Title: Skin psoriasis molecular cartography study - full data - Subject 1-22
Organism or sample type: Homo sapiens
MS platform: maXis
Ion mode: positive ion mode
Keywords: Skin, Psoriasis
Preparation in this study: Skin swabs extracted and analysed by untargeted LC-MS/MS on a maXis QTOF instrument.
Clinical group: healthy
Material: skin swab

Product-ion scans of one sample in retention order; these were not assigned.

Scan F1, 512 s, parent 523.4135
#Peak m/z  RA
89.0572  6
98.9840  9
101.0959  4
135.0434  4
145.1206  27
146.1223  5
156.1468  4
177.1090  4
187.0384  12
193.1246  4
227.1954  3
239.1394  4
243.1004  85
244.1040  7
255.2674  5
256.1667  3
267.2556  3
295.2004  5
383.2543  85
384.2626  25
385.2599  7
386.2592  4
452.3438  4
502.9973  4
505.4449  8
521.3671  4
521.4224  4
523.4112  100

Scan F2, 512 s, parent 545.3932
#Peak m/z  RA
185.1136  10
247.0656  2
265.0806  31
266.0838  2
405.2365  29
406.2397  7
441.3008  1
543.4013  1
545.3937  100

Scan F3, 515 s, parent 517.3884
#Peak m/z  RA
101.0709  22
108.0538  9
111.0588  7
115.0227  8
161.0231  6
175.0163  100
176.0181  17
177.1238  7
198.1195  8
207.1130  5
233.1140  70
235.1300  7
251.1271  8
252.1351  7
263.1971  6
309.1949  6
313.2895  5
315.1728  19
316.1679  7
368.3329  7
455.3355  14
456.3368  6
457.3321  9
477.3259  43
478.3091  27
515.3804  11
515.5214  6
517.3824  91

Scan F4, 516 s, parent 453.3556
#Peak m/z  RA
166.0995  3
169.1291  3
171.1584  3
175.0159  100
189.1680  4
203.1777  2
270.2009  3
298.1144  3
301.0645  3
308.2980  2
315.0467  2
315.1751  7
316.1783  2
376.2645  2
393.3351  6
394.3401  4
414.9756  2
425.0971  3
451.3067  4
451.3700  2
453.3585  69

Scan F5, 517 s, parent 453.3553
#Peak m/z  RA
91.0480  7
115.0814  3
155.0729  9
173.0822  7
174.8888  2
175.0150  89
175.1724  4
176.0184  6
193.0182  5
198.1814  4
236.0878  6
237.1090  3
249.1547  7
275.1237  4
285.1382  4
315.1740  16
316.1684  3
329.1718  3
347.3180  5
377.2351  5
385.1492  5
393.3325  9
395.3330  2
433.3606  3
451.3659  4
453.3545  100

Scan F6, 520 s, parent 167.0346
#Peak m/z  RA
107.1305  7
124.0856  100
125.0887  52
125.1070  28
149.0890  18
150.0630  60

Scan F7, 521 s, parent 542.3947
#Peak m/z  RA
117.0866  5
123.0910  9
124.0866  100
125.0706  22
126.0695  11
127.0928  4
149.0284  5
165.1607  5
179.1161  4
179.1817  6
185.1200  7
209.1072  5
239.1177  4
239.1563  5
254.1862  7
254.2432  4
259.2015  6
265.0778  8
275.1580  4
284.1346  4
295.1108  5
351.3236  5
405.2378  26
406.2491  12
419.3180  6
476.3564  5
522.4218  4
539.3628  4

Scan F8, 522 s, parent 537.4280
#Peak m/z  RA
89.0585  6
98.9867  7
102.1001  5
141.0887  5
145.1192  17
149.0247  14
151.0783  5
187.1103  6
221.1923  6
231.1620  5
243.0989  53
244.0976  8
253.0367  10
282.2837  12
283.1930  5
283.2868  5
299.2771  6
365.1657  10
371.2998  5
383.2522  33
397.2773  21
419.3115  8
477.2915  6
489.7909  6
520.4288  5
535.2684  6
535.4049  14
537.4290  100

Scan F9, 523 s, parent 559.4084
#Peak m/z  RA
90.0524  3
124.0869  3
129.0553  3
132.0426  3
135.0739  3
140.1157  3
142.1036  3
175.1327  4
185.1209  5
186.1227  3
209.1274  3
235.9801  4
247.0732  3
265.0813  34
266.0806  5
267.2047  3
267.9989  3
281.9821  3
300.2609  3
313.2850  3
363.2481  3
405.2363  8
406.2399  3
419.2479  12
434.1073  5
525.3898  3
557.4479  5
559.4133  100

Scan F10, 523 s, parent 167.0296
#Peak m/z  RA
123.0908  19
124.0879  100
124.1221  16
125.0714  30
125.0892  34
148.0937  25
149.0211  9
150.0749  21
151.1060  28

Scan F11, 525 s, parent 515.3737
#Peak m/z  RA
94.0672  11
101.0699  10
111.0830  10
146.1057  6
189.1586  5
191.1402  5
203.1791  7
211.1327  6
232.2199  4
243.1163  4
246.2235  4
252.2318  6
270.2483  8
277.1257  6
287.1562  4
289.1640  7
295.1819  4
315.1631  3
329.2146  5
329.2819  4
367.1790  5
387.3622  6
453.3739  4
477.3859  5
497.4280  4
512.4078  14
513.3816  4
515.3671  100

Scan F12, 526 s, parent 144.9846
#Peak m/z  RA
104.0432  25
121.9660  100

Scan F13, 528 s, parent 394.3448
#Peak m/z  RA
95.0869  12
99.0460  5
168.8607  2
191.0629  5
237.1616  7
245.1531  9
253.1060  10
260.2092  8
261.2627  6
315.1955  7
322.0669  14
323.2624  5
355.1619  9
390.9834  5
392.1975  8
392.2378  7
394.3446  100

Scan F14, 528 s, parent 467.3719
#Peak m/z  RA
95.0450  3
118.0931  5
143.0679  4
163.0703  5
163.1153  4
171.0640  5
173.1305  5
175.0191  8
175.1315  5
226.2096  6
244.2303  3
249.2582  3
256.0833  3
276.1762  5
329.1688  5
339.2979  4
339.3380  3
361.1509  3
407.0739  3
407.3617  6
408.3416  3
429.3723  3
433.1155  4
433.2490  4
448.2866  3
448.3643  3
451.3797  4
467.3719  100

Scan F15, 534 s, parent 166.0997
#Peak m/z  RA
124.0857  25
125.0671  5
125.0876  4
148.0880  7
151.0095  2
166.0987  100

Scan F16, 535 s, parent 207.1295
#Peak m/z  RA
97.1016  12
124.0932  15
125.0928  10
141.9114  12
146.0509  15
150.0632  10
165.1145  100
166.0945  26
167.0804  14
167.0980  16

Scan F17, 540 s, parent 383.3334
#Peak m/z  RA
149.0940  17
173.0935  5
173.1287  20
183.1205  12
189.0164  26
195.2075  7
255.0825  11
270.1945  7
295.1536  9
323.3030  11
323.3400  14
326.0467  19
338.1873  19
339.3062  18
381.2448  14
381.2874  17
381.3199  12
383.3333  100

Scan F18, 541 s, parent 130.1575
#Peak m/z  RA
129.0846  11
130.0570  9
130.0950  11
130.1593  100

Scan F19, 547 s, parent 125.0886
#Peak m/z  RA
124.0358  1
124.0867  100
125.0840  24

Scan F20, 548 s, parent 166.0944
#Peak m/z  RA
82.0284  1
100.0370  1
124.0869  19
125.0897  3
163.9143  1
166.0977  100

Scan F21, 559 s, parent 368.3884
#Peak m/z  RA
180.1539  5
193.0800  5
209.1203  7
226.0716  2
242.1303  7
243.2470  5
250.1494  5
257.2241  2
269.1030  3
279.1603  8
281.1811  6
295.3103  5
310.1314  7
311.1492  3
324.3253  2
368.3908  100

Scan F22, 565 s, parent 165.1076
#Peak m/z  RA
124.0876  100
125.0871  23
148.0888  17

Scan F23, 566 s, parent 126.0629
#Peak m/z  RA
84.0675  13
126.0658  100

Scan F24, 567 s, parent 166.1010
#Peak m/z  RA
107.0618  18
124.0856  100
125.0692  33
125.0882  19
150.0713  15

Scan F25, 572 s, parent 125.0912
#Peak m/z  RA
84.0454  7
125.0875  100

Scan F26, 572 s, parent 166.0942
#Peak m/z  RA
108.0766  1
124.0873  29
125.0341  4
125.0703  1
166.0969  100

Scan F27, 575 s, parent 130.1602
#Peak m/z  RA
130.0619  26
130.1005  9
130.1569  100

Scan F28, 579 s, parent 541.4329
#Peak m/z  RA
166.0942  11
191.1292  7
203.1109  4
227.1261  13
237.1603  2
261.1296  8
264.2714  7
264.3042  3
281.1754  8
283.1288  10
283.2751  7
295.1654  11
395.0151  8
401.2793  48
413.8137  8
421.1960  6
480.3421  9
499.2785  6
520.5079  7
538.4142  4
538.5320  3
538.6024  6
539.2782  10
539.3838  12
539.4584  5
539.5433  4
541.4343  100

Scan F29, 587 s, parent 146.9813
#Peak m/z  RA
103.0495  22
121.9667  12
122.9631  9
123.9622  91
146.9806  100
